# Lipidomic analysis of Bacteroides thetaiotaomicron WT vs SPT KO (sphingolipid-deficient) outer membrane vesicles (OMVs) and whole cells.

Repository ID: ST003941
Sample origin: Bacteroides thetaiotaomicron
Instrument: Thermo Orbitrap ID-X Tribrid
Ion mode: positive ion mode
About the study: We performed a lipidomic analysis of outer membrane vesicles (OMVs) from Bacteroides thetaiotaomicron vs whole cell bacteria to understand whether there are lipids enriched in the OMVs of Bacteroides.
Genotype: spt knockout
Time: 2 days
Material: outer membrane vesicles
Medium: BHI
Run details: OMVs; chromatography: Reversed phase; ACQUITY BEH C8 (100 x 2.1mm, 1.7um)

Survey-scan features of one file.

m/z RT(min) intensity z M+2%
903.448 8.18 8.0e4 - -
965.418 8.18 7.8e4 3 -
395.231 8.18 7.5e4 - -
1071.877 8.18 7.4e4 1 -
1446.029 8.18 7.0e4 - -
726.973 8.18 6.9e4 2 -
1088.012 8.18 6.7e4 - -
1379.019 8.18 6.6e4 - -
525.451 8.18 6.6e4 - -
1044.772 8.18 6.1e4 - -
772.503 8.18 5.8e4 2 -
1055.762 8.18 5.7e4 2 -
789.460 8.18 5.5e4 - -
1058.802 8.18 5.4e4 2 -
1087.009 8.18 5.2e4 - -
734.510 8.18 3.6e5 2 -
791.523 8.18 3.0e5 1 -
552.535 8.18 2.8e5 1 -
732.003 8.18 2.3e5 - -
875.475 8.18 2.0e5 1 -
867.476 8.18 1.7e5 1 -
816.479 8.18 1.5e5 1 -
681.578 8.18 1.4e5 1 -
408.231 8.18 1.4e5 2 -
563.407 8.18 1.2e5 - -
590.512 8.18 1.1e5 1 -
1018.001 8.18 9.9e4 1 -
366.254 8.18 9.9e4 2 -
881.492 8.18 9.7e4 1 -
1088.766 8.18 8.4e4 2 -
799.990 8.18 8.1e4 - -
979.433 8.18 7.5e4 - -
820.483 8.18 6.1e4 - -
773.990 8.18 5.7e4 - -
385.228 8.18 5.7e4 - -
806.998 8.18 5.6e4 - -
1077.744 8.18 5.6e4 2 -
1039.985 8.18 5.3e4 - -
767.478 8.18 5.1e4 - -
1060.881 8.19 1.8e5 - -
647.497 8.19 7.6e4 - -
449.375 8.19 6.3e4 - -
884.466 8.19 5.7e4 - -
282.279 8.19 5.5e4 - -
835.460 8.19 5.5e4 - -
878.449 8.19 5.2e4 - -
642.990 8.20 5.9e4 - -
660.413 8.20 5.4e4 1 -
598.442 8.20 5.2e4 - -
676.491 8.20 2.5e5 - -
896.631 8.20 2.2e5 1 -
592.425 8.20 1.4e5 1 -
625.515 8.21 1.9e5 1 -
559.433 8.21 5.1e4 - -
1033.862 8.22 1.3e5 1 26
709.489 8.22 1.2e5 - -
720.480 8.22 7.3e4 - -
694.457 8.22 6.8e4 2 -
1061.884 8.22 6.6e4 - -
708.455 8.22 3.4e5 1 18
1059.878 8.22 2.5e5 - -
1327.976 8.22 2.0e5 1 45
832.396 8.22 1.9e5 1 -
838.413 8.22 1.9e5 1 -
784.441 8.22 1.6e5 1 -
683.465 8.22 1.2e5 2 -
874.385 8.22 9.2e4 1 -
712.442 8.22 8.3e4 2 -
765.434 8.22 8.2e4 - -
370.696 8.22 7.3e4 - -
914.400 8.22 6.9e4 1 -
723.433 8.22 6.3e4 2 -
1349.958 8.22 6.2e4 - -
888.401 8.22 5.4e4 - -
608.581 8.22 5.3e4 - -
748.444 8.23 3.6e5 1 12
762.460 8.23 2.2e5 1 -
677.508 8.23 2.1e5 1 -
806.398 8.23 9.2e4 1 -
705.447 8.23 8.1e4 2 -
900.384 8.23 7.1e4 1 -
535.456 8.23 5.8e4 - -
936.355 8.23 5.6e4 - -
672.552 8.24 1.5e5 1 -
693.473 8.24 1.1e5 1 -
637.515 8.24 8.8e4 1 -
846.412 8.24 8.7e4 1 -
1148.051 8.24 8.5e4 1 -
761.460 8.24 7.6e4 - -
787.416 8.24 6.8e4 - -
776.443 8.24 5.7e4 - -
852.429 8.24 8.8e4 - -
1043.929 8.24 7.1e4 - -
571.505 8.24 7.1e4 - -
1116.972 8.24 6.6e4 1 -
581.454 8.27 3.6e5 1 7
576.499 8.27 1.6e5 - -
1093.899 8.27 1.2e5 1 35
840.596 8.27 5.4e4 1 -
626.216 8.28 1.2e5 1 37
